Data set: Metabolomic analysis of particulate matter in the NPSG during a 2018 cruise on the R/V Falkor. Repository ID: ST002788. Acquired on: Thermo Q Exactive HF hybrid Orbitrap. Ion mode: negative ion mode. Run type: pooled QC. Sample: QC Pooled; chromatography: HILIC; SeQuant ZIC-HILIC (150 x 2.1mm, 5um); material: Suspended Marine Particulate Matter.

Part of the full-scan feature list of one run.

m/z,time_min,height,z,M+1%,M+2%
204.089,0.55,1.2e5,-,-,-
111.044,0.55,1.1e5,-,-,-
389.182,0.56,1.2e5,-,-,-
149.046,0.60,1.8e5,-,-,-
172.062,0.60,1.6e5,-,-,-
97.039,0.60,1.6e5,-,-,-
121.040,0.60,1.2e5,-,-,-
92.024,0.61,5.6e5,-,-,-
65.013,0.61,5.3e5,-,-,-
136.051,0.61,5.1e5,-,-,-
133.051,0.61,4.9e5,-,-,-
163.062,0.61,3.8e5,-,-,-
100.039,0.61,1.7e5,-,-,-
405.213,0.61,1.3e5,-,-,-
349.187,0.61,1.3e5,-,-,-
133.059,0.61,1.2e5,-,-,-
299.114,0.61,1.1e5,-,-,-
131.035,0.63,5.1e5,-,-,-
124.051,0.63,4.8e5,-,-,-
134.035,0.63,4.7e5,-,-,-
122.035,0.63,3.9e5,-,-,-
110.035,0.63,3.6e5,-,-,-
147.066,0.63,2.8e5,-,-,-
138.066,0.63,2.6e5,-,-,-
95.024,0.63,2.5e5,-,-,-
125.035,0.63,2.5e5,-,-,-
227.357,0.63,2.4e5,-,-,-
96.008,0.63,1.7e5,-,-,-
137.035,0.63,1.6e5,-,-,-
199.097,0.63,1.4e5,-,-,-
169.086,0.67,1.1e5,-,-,-
249.977,0.69,5.8e5,-,-,-
317.161,0.69,3.8e5,-,-,-
60.974,0.72,2.0e5,-,-,-
235.082,0.72,1.3e5,-,-,-
123.044,0.72,1.0e5,-,-,-
319.140,0.74,1.1e5,-,-,-
293.161,0.74,7.2e4,-,-,-
60.870,0.75,5.6e5,-,-,-
261.098,0.75,1.3e5,-,-,-
144.974,0.75,1.1e5,-,-,-
101.023,0.77,1.3e5,-,-,-
299.150,0.77,1.3e5,-,-,-
157.086,0.77,1.3e5,-,-,-
345.156,0.80,1.5e5,-,-,-
361.188,0.80,1.0e5,-,-,-
166.050,0.80,9.8e4,-,-,-
205.159,0.80,9.0e4,-,-,-
134.035,0.81,4.1e5,-,-,-
148.051,0.81,4.0e5,-,-,-
133.051,0.81,3.5e5,-,-,-
157.051,0.81,3.2e5,-,-,-
95.024,0.81,1.9e5,-,-,-
93.008,0.81,1.4e5,-,-,-
108.056,0.81,1.4e5,-,-,-
157.015,0.81,9.6e4,-,-,-
61.027,0.83,3.1e5,-,-,-
227.353,0.83,2.0e5,-,-,-
349.187,0.83,1.2e5,-,-,-
363.166,0.84,1.7e5,-,-,-
301.166,0.84,1.3e5,-,-,-
117.018,0.84,1.1e5,-,-,-
60.870,0.86,6.2e5,-,-,-
405.213,0.86,1.3e5,-,-,-
191.092,0.86,1.3e5,-,-,-
189.113,0.86,1.1e5,-,-,-
149.046,0.88,1.8e5,-,-,-
84.008,0.88,1.5e5,-,-,-
117.091,0.89,1.1e5,-,-,-
61.010,0.91,1.6e5,-,-,-
72.008,0.91,1.1e5,-,-,-
105.045,0.92,5.8e5,-,-,-
121.051,0.92,5.4e5,-,-,-
130.040,0.92,5.2e5,-,-,-
123.055,0.92,3.6e5,-,-,-
186.078,0.92,2.9e5,-,-,-
307.140,0.92,2.1e5,-,-,-
312.902,0.92,1.6e5,-,-,-
83.049,0.94,1.3e5,-,-,-
263.114,0.95,1.7e5,-,-,-
301.129,0.95,1.6e5,-,-,-
101.034,0.95,1.4e5,-,-,-
247.082,0.97,1.2e5,-,-,-
61.003,0.98,3.1e5,-,-,-
227.348,0.98,2.0e5,-,-,-
285.134,0.98,1.5e5,-,-,-
257.140,0.98,1.5e5,-,-,-
389.182,0.98,1.4e5,-,-,-
229.071,1.00,1.2e5,-,-,-
165.077,1.00,1.1e5,-,-,-
144.056,1.01,1.8e5,-,-,-
134.071,1.01,1.7e5,-,-,-
96.008,1.01,1.1e5,-,-,-
325.185,1.03,1.3e5,-,-,-
319.140,1.03,1.1e5,-,-,-
125.060,1.03,8.8e4,-,-,-
61.009,1.04,1.8e5,-,-,-
405.213,1.04,1.6e5,-,-,-
217.071,1.04,1.3e5,-,-,-
166.957,1.04,9.4e4,-,-,-
127.075,1.06,1.2e5,-,-,-
245.139,1.07,1.7e5,-,-,-
61.027,1.09,2.4e5,-,-,-
227.201,1.09,1.2e5,-,-,-
213.113,1.09,8.9e4,-,-,-
121.040,1.09,8.7e4,-,-,-
215.165,1.10,1.4e5,-,-,-
111.044,1.10,1.2e5,-,-,-
301.166,1.12,1.4e5,-,-,-
299.150,1.12,1.3e5,-,-,-
122.060,1.12,8.4e4,-,-,-
277.166,1.14,1.6e5,-,-,-
287.114,1.15,1.6e5,-,-,-
60.979,1.18,1.7e5,-,-,-
146.071,1.18,1.5e5,-,-,-
227.344,1.20,2.0e5,-,-,-
261.098,1.20,1.7e5,-,-,-
157.015,1.20,1.1e5,-,-,-
68.013,1.21,6.2e5,-,-,-
92.024,1.21,5.4e5,-,-,-
163.062,1.21,4.0e5,-,-,-
136.051,1.21,3.7e5,-,-,-
110.035,1.21,3.5e5,-,-,-
99.019,1.21,2.8e5,-,-,-
107.024,1.21,2.8e5,-,-,-
108.019,1.21,2.0e5,-,-,-
96.056,1.21,1.7e5,-,-,-
125.035,1.21,1.5e5,-,-,-
199.097,1.23,1.4e5,-,-,-
293.161,1.23,1.1e5,-,-,-
77.968,1.23,1.1e5,-,-,-
211.097,1.24,1.0e5,-,-,-
200.173,1.26,1.1e5,-,-,-
60.870,1.27,5.4e5,-,-,-
117.091,1.27,1.1e5,-,-,-
260.122,1.29,1.4e5,-,-,-
60.957,1.30,3.1e5,-,-,-
261.135,1.30,1.7e5,-,-,-
96.008,1.30,9.7e4,-,-,-
78.918,1.32,1.6e5,-,-,-
119.034,1.32,1.4e5,-,-,-
137.940,1.32,1.1e5,-,-,-
287.150,1.32,1.1e5,-,-,-
215.129,1.32,9.2e4,-,-,-
61.009,1.33,2.6e5,-,-,-
199.134,1.33,1.2e5,-,-,-
123.044,1.35,1.2e5,-,-,-
283.119,1.35,1.0e5,-,-,-
117.018,1.37,7.4e4,-,-,-
144.056,1.38,1.8e5,-,-,-
229.108,1.40,2.1e5,-,-,-
331.177,1.40,2.0e5,-,-,-
345.156,1.40,1.4e5,-,-,-
61.017,1.41,5.3e5,-,-,-
213.113,1.43,9.0e4,-,-,-
61.027,1.44,3.1e5,-,-,-
299.150,1.44,1.2e5,-,-,-
189.113,1.46,9.0e4,-,-,-
68.013,1.47,5.8e5,-,-,-
82.029,1.47,5.8e5,-,-,-
81.045,1.47,5.7e5,-,-,-
148.051,1.47,4.7e5,-,-,-
163.062,1.47,4.6e5,-,-,-
95.024,1.47,3.3e5,-,-,-
186.078,1.47,3.3e5,-,-,-
147.066,1.47,3.1e5,-,-,-
110.035,1.47,2.8e5,-,-,-
114.019,1.47,2.6e5,-,-,-
162.066,1.47,2.4e5,-,-,-
134.071,1.47,2.1e5,-,-,-
146.071,1.47,1.6e5,-,-,-
287.150,1.47,1.0e5,-,-,-
319.140,1.47,1.0e5,-,-,-
134.960,1.47,8.0e4,-,-,-
243.087,1.49,1.7e5,-,-,-
227.201,1.49,9.4e4,-,-,-
120.056,1.50,5.0e5,-,-,-
134.035,1.50,4.6e5,-,-,-
171.067,1.50,4.5e5,-,-,-
121.051,1.50,4.5e5,-,-,-
130.040,1.50,4.3e5,-,-,-
133.051,1.50,3.6e5,-,-,-
157.051,1.50,3.5e5,-,-,-
131.035,1.50,3.1e5,-,-,-
122.035,1.50,2.3e5,-,-,-
97.040,1.50,1.7e5,-,-,-
111.019,1.50,1.5e5,-,-,-
119.060,1.50,1.2e5,-,-,-
225.113,1.50,1.1e5,-,-,-
125.060,1.50,1.0e5,-,-,-
118.040,1.52,2.9e5,-,-,-
239.140,1.52,8.9e4,-,-,-
293.161,1.53,1.3e5,-,-,-
166.050,1.53,1.1e5,-,-,-
293.176,1.55,3.3e5,-,-,-
124.998,1.55,1.5e5,-,-,-
311.169,1.55,9.8e4,-,-,-
60.870,1.56,5.9e5,-,-,-
144.964,1.56,4.4e5,-,-,-
227.338,1.58,2.1e5,-,-,-
